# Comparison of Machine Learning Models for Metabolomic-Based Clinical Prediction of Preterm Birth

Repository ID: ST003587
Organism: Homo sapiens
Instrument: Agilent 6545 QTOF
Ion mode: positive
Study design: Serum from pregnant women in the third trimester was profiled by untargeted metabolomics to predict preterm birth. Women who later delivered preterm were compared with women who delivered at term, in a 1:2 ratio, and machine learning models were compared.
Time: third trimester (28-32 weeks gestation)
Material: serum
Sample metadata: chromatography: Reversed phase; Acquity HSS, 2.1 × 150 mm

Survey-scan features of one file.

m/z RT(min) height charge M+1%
124.086 1.26 7.8e2 - -
234.132 1.26 7.5e2 - -
201.123 1.26 7.5e2 - -
146.081 1.26 7.4e2 - -
218.137 1.26 7.0e2 - -
157.097 1.26 6.7e2 - -
242.138 1.26 6.4e2 - -
252.987 1.26 5.6e2 - -
128.106 1.26 4.9e2 - -
275.073 1.26 4.7e2 - -
115.075 1.26 4.7e2 - -
218.174 1.26 4.5e2 - -
224.127 1.26 1.3e3 - -
236.999 1.26 1.3e3 - -
258.132 1.26 8.8e2 - -
209.059 1.26 7.9e2 - -
210.111 1.26 7.7e2 - -
254.105 1.26 7.3e2 - -
110.975 1.26 7.1e2 - -
260.158 1.26 7.0e2 - -
211.068 1.26 6.2e2 - -
171.039 1.26 6.0e2 - -
311.131 1.26 5.8e2 - -
243.136 1.26 5.7e2 - -
217.153 1.26 4.9e2 - -
233.982 1.26 4.8e2 - -
297.013 1.26 4.6e2 - -
212.127 1.26 4.6e2 - -
102.091 1.26 4.6e2 - -
224.089 1.26 4.6e2 - -
261.093 1.27 3.0e3 - -
233.099 1.27 1.4e3 - -
184.057 1.27 1.1e3 - -
240.083 1.27 1.0e3 - -
172.040 1.27 8.8e2 - -
269.184 1.27 8.1e2 - -
327.190 1.27 7.6e2 - -
226.068 1.27 7.5e2 - -
305.119 1.27 7.1e2 - -
365.140 1.27 6.6e2 - -
125.071 1.27 5.6e2 - -
226.045 1.27 5.3e2 - -
337.146 1.27 5.0e2 - -
232.127 1.28 2.5e3 - -
289.149 1.28 2.1e3 1 18
150.018 1.28 2.1e3 - -
174.991 1.28 1.5e3 - -
209.089 1.28 1.3e3 - -
217.097 1.28 1.2e3 - -
247.078 1.28 1.1e3 - -
275.109 1.28 1.0e3 - -
162.017 1.28 8.9e2 - -
176.549 1.28 8.3e2 - -
130.525 1.28 7.3e2 - -
124.507 1.28 6.9e2 - -
273.093 1.28 6.5e2 - -
225.124 1.28 6.2e2 - -
323.028 1.28 5.9e2 - -
228.047 1.28 4.7e2 - -
116.528 1.28 4.7e2 - -
196.056 1.28 4.6e2 - -
245.099 1.28 2.7e3 - -
201.073 1.28 1.7e3 - -
170.012 1.28 8.4e2 - -
333.045 1.28 5.0e2 - -
186.055 1.28 4.7e2 - -
207.044 1.28 4.7e2 - -
228.083 1.29 2.3e3 - -
172.061 1.29 1.1e3 - -
168.063 1.29 7.9e2 - -
167.079 1.29 7.7e2 - -
174.013 1.30 5.5e2 - -
111.020 1.30 5.5e2 - -
185.041 1.30 5.3e2 - -
193.973 1.31 1.5e3 - -
176.030 1.31 7.9e2 - -
235.999 1.31 4.9e2 - -
234.999 1.32 1.2e3 - -
188.000 1.33 9.9e2 - -
357.006 1.33 9.0e2 - -
260.965 1.33 6.7e2 - -
118.122 1.33 1.1e3 - -
241.068 1.33 5.2e2 - -
287.004 1.33 4.7e2 - -
337.040 1.34 2.2e3 - -
219.017 1.34 7.1e2 - -
104.039 1.34 5.5e2 - -
212.089 1.34 2.0e3 - -
112.530 1.34 1.3e3 - -
117.054 1.34 7.7e2 - -
238.013 1.34 6.8e2 - -
259.024 1.34 6.8e2 - -
379.051 1.34 6.7e2 - -
210.073 1.35 8.0e2 - -
64.977 1.36 4.8e2 - -
290.090 1.36 5.7e2 - -
376.087 1.37 7.6e2 - -
201.030 1.38 5.5e2 - -
262.095 1.38 7.1e2 - -
176.065 1.39 1.4e3 - -
354.142 1.39 4.6e2 - -
216.053 1.39 5.9e2 - -
232.026 1.42 4.9e2 - -
249.027 1.42 1.1e3 - -
162.998 1.42 5.7e2 - -
85.498 1.43 5.3e2 - -
88.932 1.51 1.1e3 - -
131.929 1.51 5.1e2 - -
251.020 1.51 4.6e2 - -
235.048 1.52 1.1e3 - -
327.094 1.52 9.4e2 - -
189.007 1.52 7.1e2 - -
94.504 1.52 1.1e3 - -
149.019 1.53 3.0e3 - -
191.022 1.53 7.0e2 - -
72.937 1.54 1.7e3 - -
163.047 1.54 1.3e3 - -
86.517 1.54 2.4e3 - -
186.956 1.54 7.3e2 - -
114.025 1.54 5.0e2 - -
192.979 1.55 2.6e3 - -
97.969 1.55 1.0e3 - -
182.984 1.56 1.6e3 - -
269.053 1.57 2.2e3 - -
286.043 1.57 9.9e2 - -
191.971 1.57 8.4e2 - -
178.010 1.57 5.2e2 - -
223.048 1.57 5.0e2 - -
109.076 1.57 8.3e2 - -
170.078 1.57 6.1e2 - -
198.989 1.57 5.8e2 - -
134.117 1.57 5.8e2 - -
66.004 1.58 2.0e3 - -
169.036 1.58 4.7e2 - -
86.060 1.59 9.7e2 - -
175.047 1.59 2.3e3 - -
163.018 1.59 4.7e2 - -
128.070 1.60 1.5e3 - -
138.053 1.61 2.2e3 - -
137.019 1.61 9.2e2 - -
167.079 1.62 9.1e2 - -
98.059 1.63 5.5e2 - -
153.065 1.63 2.0e3 - -
186.055 1.63 4.6e2 - -
181.025 1.65 5.4e2 - -
943.988 1.65 5.1e2 - -
294.154 1.65 1.6e3 - -
200.060 1.65 4.7e2 - -
193.997 1.66 2.2e3 - -
156.063 1.66 8.4e2 - -
241.067 1.66 9.8e2 - -
200.128 1.67 5.8e2 - -
276.143 1.68 7.3e2 - -
175.107 1.68 5.1e2 - -
150.052 1.68 2.3e3 - -
204.123 1.68 1.4e3 - -
81.009 1.69 4.7e2 - -
251.020 1.70 4.6e2 - -
189.073 1.71 3.0e3 - -
261.093 1.71 5.9e2 - -
314.119 1.71 4.5e2 - -
185.078 1.71 2.5e3 - -
162.036 1.71 1.6e3 - -
129.065 1.71 7.6e2 - -
203.052 1.72 8.8e2 - -
98.025 1.72 7.7e2 - -
175.060 1.73 2.5e3 - -
237.034 1.73 1.2e3 - -
146.117 1.73 8.4e2 - -
323.064 1.73 7.6e2 - -
118.539 1.73 5.4e2 - -
210.073 1.73 4.8e2 - -
171.062 1.73 2.4e3 - -
88.075 1.73 1.2e3 - -
136.526 1.73 5.3e2 - -
90.976 1.73 4.9e2 - -
165.063 1.74 1.2e3 - -
179.079 1.75 8.0e2 - -
184.058 1.75 1.2e3 - -
212.089 1.76 1.4e3 - -
284.111 1.77 5.1e2 - -
155.068 1.79 1.2e3 - -
107.541 1.79 9.3e2 - -
197.078 1.79 5.0e2 - -
166.047 1.79 4.6e2 - -
275.109 1.79 9.3e2 - -
87.028 1.79 6.1e2 - -
219.053 1.80 1.3e3 - -
275.046 1.80 6.1e2 - -
170.078 1.80 4.9e2 - -
133.051 1.81 2.4e3 - -
281.053 1.81 5.9e2 - -
56.964 1.81 5.8e2 - -
124.990 1.81 3.2e3 - -
131.001 1.81 2.6e3 - -
141.048 1.81 1.1e3 - -
184.028 1.81 9.0e2 - -
109.023 1.81 8.7e2 - -
69.033 1.81 8.0e2 - -
190.108 1.81 6.4e2 - -
